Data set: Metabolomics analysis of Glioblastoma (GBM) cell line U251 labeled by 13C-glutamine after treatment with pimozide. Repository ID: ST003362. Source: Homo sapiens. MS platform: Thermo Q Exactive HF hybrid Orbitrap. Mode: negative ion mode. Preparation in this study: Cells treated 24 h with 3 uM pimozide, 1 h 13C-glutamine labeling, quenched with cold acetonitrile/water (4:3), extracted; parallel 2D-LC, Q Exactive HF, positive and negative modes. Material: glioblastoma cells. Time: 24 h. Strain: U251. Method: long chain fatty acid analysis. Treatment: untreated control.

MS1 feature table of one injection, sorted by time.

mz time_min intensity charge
658.240 19.71 9.8e4 1
196.026 19.72 3.1e5 1
682.285 19.72 1.4e5 1
685.259 19.72 7.3e4 1
235.002 19.72 5.8e4 -
571.498 19.72 3.0e5 1
774.547 19.72 2.5e5 1
598.516 19.73 3.3e5 1
631.524 19.73 6.0e4 1
649.515 19.74 1.1e5 1
201.958 19.75 7.6e4 -
579.531 19.75 6.1e4 -
636.279 19.76 2.3e5 1
751.551 19.76 1.7e5 -
578.527 19.76 1.5e5 -
750.548 19.77 3.6e5 -
790.601 19.77 1.6e5 1
381.374 19.81 9.7e4 -
776.563 19.89 2.1e5 1
700.531 19.92 9.5e4 -
409.406 19.94 1.1e5 -
768.558 19.94 8.1e4 -
211.001 19.94 6.0e4 -
387.030 19.95 9.5e4 -
305.004 19.95 6.6e4 -
332.999 19.95 6.2e4 -
315.008 19.96 5.9e4 -
223.001 19.97 8.2e4 -
750.548 19.97 3.1e5 1
371.017 20.01 5.6e4 -
238.996 20.10 6.2e4 -
247.001 20.10 1.0e5 -
287.014 20.11 5.6e4 -
423.008 20.11 9.7e4 -
481.427 20.11 7.7e4 1
264.992 20.11 9.8e4 -
250.995 20.11 7.7e4 -
469.032 20.11 7.1e4 -
353.005 20.11 6.5e4 -
369.039 20.11 6.2e4 -
262.994 20.11 6.0e4 -
296.999 20.11 7.3e4 -
401.005 20.13 6.3e4 -
455.015 20.14 8.3e4 -
281.005 20.14 6.7e4 -
331.002 20.14 5.7e4 -
320.999 20.16 8.0e4 -
395.390 20.18 2.7e5 1
720.358 20.18 2.6e5 1
706.342 20.18 1.8e5 1
451.042 20.24 6.0e4 -
423.421 20.25 5.8e4 -
473.003 20.25 5.7e4 -
321.018 20.28 7.5e4 -
440.996 20.28 5.7e4 -
335.015 20.30 6.2e4 -
358.995 20.30 1.1e5 -
245.003 20.30 6.7e4 -
288.992 20.30 6.2e4 -
355.022 20.32 1.5e5 -
373.012 20.32 1.5e5 -
300.992 20.32 7.4e4 -
180.990 20.32 8.7e4 -
200.999 20.32 6.7e4 -
337.030 20.33 1.0e5 -
224.998 20.33 8.2e4 -
286.996 20.34 8.1e4 -
273.098 20.34 6.3e4 -
474.363 20.34 2.1e5 1
201.077 20.34 7.9e4 -
257.103 20.34 7.1e4 -
231.088 20.34 6.0e4 -
473.283 20.35 2.8e5 1
201.958 20.35 1.5e5 -
223.020 20.35 1.1e5 -
245.103 20.35 9.0e4 -
742.542 20.35 8.1e4 1
239.015 20.35 5.5e4 -
752.563 20.35 3.4e5 1
686.273 20.35 2.7e5 1
713.291 20.35 2.6e5 1
710.317 20.35 2.1e5 1
255.233 20.35 1.6e5 -
283.265 20.35 1.4e5 1
696.301 20.35 1.2e5 1
794.573 20.35 1.0e5 1
750.548 20.35 9.8e4 1
768.558 20.35 9.4e4 1
776.564 20.35 9.1e4 1
325.185 20.35 8.7e4 1
293.177 20.35 8.6e4 1
273.135 20.35 7.6e4 -
259.119 20.35 7.5e4 -
186.999 20.35 5.7e4 -
265.148 20.35 5.6e4 -
353.197 20.35 5.6e4 -
196.026 20.35 3.3e5 1
215.093 20.35 1.4e5 -
186.114 20.35 1.2e5 -
191.014 20.35 6.5e4 -
299.015 20.35 6.2e4 -
255.088 20.35 6.0e4 -
241.011 20.36 2.3e5 -
213.016 20.36 7.1e4 -
257.005 20.37 8.9e4 -
301.012 20.37 8.6e4 -
269.005 20.37 8.3e4 -
284.999 20.37 7.5e4 -
368.998 20.37 7.0e4 -
287.033 20.37 6.3e4 -
334.996 20.37 5.5e4 -
291.008 20.37 2.5e5 -
259.001 20.37 2.5e5 -
226.995 20.37 2.0e5 -
276.992 20.37 1.6e5 -
305.024 20.37 1.3e5 -
405.019 20.37 1.1e5 -
351.009 20.37 1.0e5 -
289.011 20.37 9.4e4 -
339.009 20.37 9.1e4 -
274.996 20.37 8.6e4 -
317.006 20.37 7.4e4 -
383.017 20.37 6.8e4 -
419.037 20.37 6.5e4 -
319.038 20.37 6.3e4 -
236.998 20.37 6.3e4 -
273.017 20.37 1.9e5 -
323.014 20.37 1.9e5 1
341.005 20.37 1.8e5 -
209.005 20.37 1.7e5 -
319.003 20.37 9.7e4 -
333.018 20.37 8.7e4 -
267.008 20.37 7.2e4 -
192.990 20.37 6.5e4 -
206.989 20.37 5.8e4 -
336.992 20.37 6.9e4 -
207.006 20.37 6.4e4 -
255.026 20.38 9.3e4 -
253.083 20.38 6.0e4 -
664.311 20.38 2.1e5 1
308.999 20.38 1.9e5 -
391.001 20.38 1.1e5 -
218.989 20.38 1.0e5 -
307.002 20.38 9.4e4 -
244.986 20.38 8.8e4 -
437.026 20.38 8.5e4 -
283.002 20.38 7.8e4 -
303.008 20.38 7.3e4 -
356.999 20.38 7.1e4 -
279.008 20.38 6.3e4 -
268.986 20.38 6.2e4 -
433.015 20.38 6.2e4 -
194.989 20.38 1.1e5 -
271.002 20.38 7.4e4 -
233.005 20.38 5.7e4 -
324.993 20.39 5.7e4 -
599.530 20.46 1.8e5 1
723.500 20.46 7.6e4 1
607.562 20.46 2.1e5 -
626.549 20.47 3.5e5 1
677.548 20.47 1.8e5 1
625.582 20.47 1.2e5 -
681.489 20.47 7.5e4 1
298.996 20.47 6.2e4 -
228.991 20.49 7.0e4 -
519.028 20.49 5.8e4 -
239.060 20.50 2.5e5 -
487.021 20.50 7.5e4 -
313.079 20.50 6.8e4 1
505.009 20.50 6.0e4 -
223.029 20.50 5.4e4 -
240.992 20.50 5.7e4 -
326.989 20.51 8.8e4 -
778.580 20.54 8.9e4 -
277.181 20.59 1.1e5 -
329.006 20.61 5.5e4 -
767.489 20.64 7.8e4 1
585.330 20.64 9.3e4 1
793.505 20.67 1.1e5 -
651.522 20.67 9.2e4 -
637.507 20.67 8.4e4 1
794.507 20.70 5.6e4 -
748.390 20.76 9.5e4 1
734.373 20.76 6.4e4 1
549.526 20.78 5.7e4 -
743.488 20.79 2.1e5 1
423.421 20.88 1.4e5 1
719.488 20.93 6.4e4 1
795.521 20.94 3.7e5 1
741.322 20.94 2.3e5 1
769.505 20.94 9.6e4 -
714.303 20.94 9.5e4 1
325.185 20.94 5.8e4 -
738.348 20.94 1.4e5 1
724.332 20.94 5.7e4 1
692.343 20.98 8.8e4 1
771.519 21.00 6.9e4 1
738.348 21.74 6.9e4 1
255.233 21.75 8.4e4 -
283.265 21.75 5.5e4 -
